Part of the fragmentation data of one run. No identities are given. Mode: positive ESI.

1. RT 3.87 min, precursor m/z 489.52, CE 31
177.07	4
207.64	3
221.06	5
229.58	8
251.60	12
273.60	13
295.69	9
317.38	4
339.70	3
436.69	7
459.01	6
472.33	100
480.67	18

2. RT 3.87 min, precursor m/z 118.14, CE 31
72.09	100

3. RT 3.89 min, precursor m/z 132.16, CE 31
86.14	100

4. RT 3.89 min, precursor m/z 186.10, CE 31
74.19	4
110.10	75
111.07	7
120.09	3
123.17	13
125.14	6
126.16	9
138.12	4
139.07	18
140.16	15
141.09	5
143.07	9
149.20	9
151.11	9
153.05	12
154.00	14
155.07	4
157.08	19
158.17	8
159.14	4
167.05	100
168.20	42
169.04	67
170.03	17

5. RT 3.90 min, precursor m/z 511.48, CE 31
177.09	6
199.22	4
207.48	5
221.10	9
229.63	16
243.11	5
251.70	18
265.05	5
273.54	19
295.45	10
317.52	5
339.52	5
361.55	3
449.73	5
458.82	16
480.71	10
481.40	3
494.12	100
494.73	30
502.65	14

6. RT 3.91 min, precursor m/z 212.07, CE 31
70.12	3
95.08	3
100.20	3
105.09	6
109.15	4
123.23	4
127.19	6
137.16	6
149.05	38
150.10	12
151.06	8
152.11	5
153.13	5
155.13	6
163.16	6
165.21	14
166.09	21
167.05	10
168.04	6
169.10	14
175.20	13
176.15	7
177.14	25
179.06	18
180.06	11
180.99	8
183.20	21
184.10	9
185.03	6
193.17	87
194.02	100
195.05	32
197.07	4

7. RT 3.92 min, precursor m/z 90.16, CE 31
61.49	40
62.15	44
72.14	100
73.14	4

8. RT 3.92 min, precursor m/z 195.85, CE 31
135.12	3
149.20	4
150.12	19
151.09	4
163.20	31
163.98	100
177.10	10
178.07	8

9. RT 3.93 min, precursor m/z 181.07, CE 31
132.31	5
133.16	63
134.11	100
135.11	21
149.06	25
162.04	4
163.07	8

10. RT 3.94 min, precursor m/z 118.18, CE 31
72.11	100

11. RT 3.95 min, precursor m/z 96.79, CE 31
55.09	55
67.17	4
69.13	67
79.06	100
96.39	5
97.12	5

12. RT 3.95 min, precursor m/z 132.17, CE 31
86.14	100

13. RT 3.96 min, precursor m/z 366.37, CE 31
264.24	9
292.23	5
293.28	7
305.27	5
320.29	100
321.28	23
322.29	7

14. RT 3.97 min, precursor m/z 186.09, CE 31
83.15	20
84.14	5
109.49	4
110.11	71
111.18	12
123.25	16
125.12	5
126.13	9
129.05	13
138.17	4
139.15	16
140.09	9
141.08	7
142.25	4
143.08	8
144.11	5
149.12	11
151.09	8
153.08	12
154.05	15
155.07	3
157.10	18
158.09	7
159.22	3
167.07	100
168.28	50
169.05	75
170.03	12

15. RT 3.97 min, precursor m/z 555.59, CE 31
177.13	7
199.10	5
207.58	5
221.05	14
229.50	14
243.10	7
251.65	24
264.99	6
273.70	18
295.52	14
309.05	4
317.35	11
339.67	4
353.04	4
361.54	3
405.69	5
427.76	3
449.54	3
493.64	7
494.43	4
502.83	18
524.90	18
537.52	10
538.33	100

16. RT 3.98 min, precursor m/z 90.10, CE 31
57.19	6
61.35	39
62.11	57
72.04	100

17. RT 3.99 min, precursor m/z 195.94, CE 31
134.11	3
135.17	3
149.09	3
150.09	5
151.02	6
163.27	22
163.99	100
177.07	8
178.09	8

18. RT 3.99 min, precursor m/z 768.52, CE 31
399.25	15
422.30	5
512.52	6
521.50	74
555.31	23
556.18	5
562.06	5
565.91	7
569.23	5
574.83	47
578.04	68
579.06	22
580.09	7
617.22	5
622.29	13
622.94	11
631.18	100
631.85	63
633.25	4
662.67	5
681.04	5
683.32	8
690.27	7
701.01	5
707.23	49
708.25	10
712.62	4
718.71	6
724.39	27
725.22	5
730.14	7
730.86	5
752.59	6
753.73	5
756.42	18
757.32	5

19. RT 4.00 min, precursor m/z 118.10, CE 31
72.09	100

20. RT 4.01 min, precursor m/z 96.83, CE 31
55.11	78
67.07	11
69.09	94
79.12	100
97.00	7

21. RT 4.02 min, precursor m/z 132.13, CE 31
86.12	100

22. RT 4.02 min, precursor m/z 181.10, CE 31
132.10	3
133.16	65
134.09	100
135.11	24
148.98	43
162.05	4
163.04	9

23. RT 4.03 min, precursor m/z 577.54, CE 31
177.06	5
199.15	5
207.50	7
221.07	14
229.59	17
243.07	9
250.82	4
251.74	23
265.14	10
273.45	25
274.25	3
294.97	5
295.58	14
309.24	4
317.54	10
339.63	5
353.14	5
360.82	3
361.51	4
383.66	5
397.00	3
405.54	5
427.68	4
441.09	3
449.57	4
471.46	4
472.14	3
493.63	5
502.82	4
515.48	8
516.40	4
524.89	22
538.02	4
546.72	19
547.38	4
560.31	100

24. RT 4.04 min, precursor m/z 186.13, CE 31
83.17	3
88.17	4
95.13	4
110.11	81
111.07	8
123.19	11
125.15	4
126.08	11
138.07	3
139.16	15
140.16	12
141.08	7
142.07	4
143.04	13
149.11	8
150.56	4
151.22	7
153.06	14
153.96	12
155.06	3
157.13	15
158.11	7
159.16	4
167.07	100
168.24	51
169.07	69
169.99	12

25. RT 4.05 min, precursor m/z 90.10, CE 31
57.13	6
60.68	11
61.91	90
72.01	100

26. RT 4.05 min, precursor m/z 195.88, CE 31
133.09	3
134.14	94
135.12	59
136.13	10
137.10	3
149.09	3
150.14	5
151.07	17
152.10	4
154.04	3
163.28	28
163.98	100
167.03	5
168.10	4
177.09	14
178.07	10
178.99	3

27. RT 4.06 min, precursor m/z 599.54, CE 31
177.02	11
199.15	11
207.44	10
221.09	29
229.58	25
243.03	12
251.53	26
252.23	4
265.03	10
273.64	32
282.18	4
295.50	28
309.10	10
317.73	9
327.29	4
339.33	6
344.15	4
353.16	8
361.57	7
382.63	4
397.06	6
427.72	5
449.64	6
471.76	7
485.08	4
493.68	8
515.34	5
524.73	6
537.59	6
538.39	10
546.83	33
560.09	8
568.72	21
569.37	13
582.09	100
582.71	48

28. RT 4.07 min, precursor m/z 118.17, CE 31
72.12	100

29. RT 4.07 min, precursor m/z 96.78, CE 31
55.20	43
67.16	5
68.29	17
69.20	100
79.19	98
97.09	19

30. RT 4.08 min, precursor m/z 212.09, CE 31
193.10	12
194.37	10
195.20	100

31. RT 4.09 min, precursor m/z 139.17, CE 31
69.04	100
83.06	12
95.10	6
97.08	5
107.07	4
121.09	45
139.10	5

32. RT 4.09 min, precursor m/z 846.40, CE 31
489.26	14
538.05	64
538.90	26
636.89	23
703.41	12
716.58	15
730.79	20
732.05	17
734.26	12
747.93	13
757.86	12
763.58	27
765.23	47
772.55	21
778.83	17
789.34	13
791.86	26
793.93	15
795.80	22
796.45	14
801.25	13
802.27	32
804.92	14
812.81	12
816.10	12
822.22	27
825.39	19
827.31	23
828.10	32
829.20	39
830.14	53
831.02	12
833.32	100
834.17	14
835.62	49
838.35	13

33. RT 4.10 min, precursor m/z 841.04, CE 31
489.57	4
538.12	100
541.26	5
562.24	3
579.16	14
580.21	4
615.47	4
624.45	7
628.12	28
637.08	92
638.09	6
689.21	5
690.22	7
693.68	22
707.23	40
708.31	11
714.48	6
723.47	12
753.40	12
763.13	4
815.25	3
826.23	3
828.88	32
829.72	3

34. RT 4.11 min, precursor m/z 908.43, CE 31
538.01	28
541.31	5
579.36	6
636.92	27
693.54	10
706.67	4
707.31	18
708.13	5
738.65	37
795.07	25
828.83	4
834.68	50
839.49	4
840.54	100
841.66	3

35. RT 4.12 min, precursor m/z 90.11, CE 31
57.28	4
61.24	45
62.08	77
72.01	100
90.21	3

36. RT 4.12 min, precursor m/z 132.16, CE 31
86.11	100

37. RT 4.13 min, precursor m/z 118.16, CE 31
72.11	100

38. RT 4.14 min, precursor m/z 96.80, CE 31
55.13	60
67.20	15
68.01	7
69.19	100
79.09	99
97.04	8

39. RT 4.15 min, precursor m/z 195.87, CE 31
134.15	14
135.12	8
163.95	100
177.10	6
178.06	6

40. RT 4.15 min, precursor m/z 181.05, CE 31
132.30	5
133.16	64
134.15	100
135.13	20
148.97	33
162.09	5
163.09	8

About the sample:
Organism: Rattus norvegicus
Mass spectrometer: Thermo Q Exactive Orbitrap
Material: brain tissue
Method: positive mode, reversed phase C18-PFP
Sample: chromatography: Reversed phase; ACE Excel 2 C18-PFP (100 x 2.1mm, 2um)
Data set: Cocaine administration and withdrawal
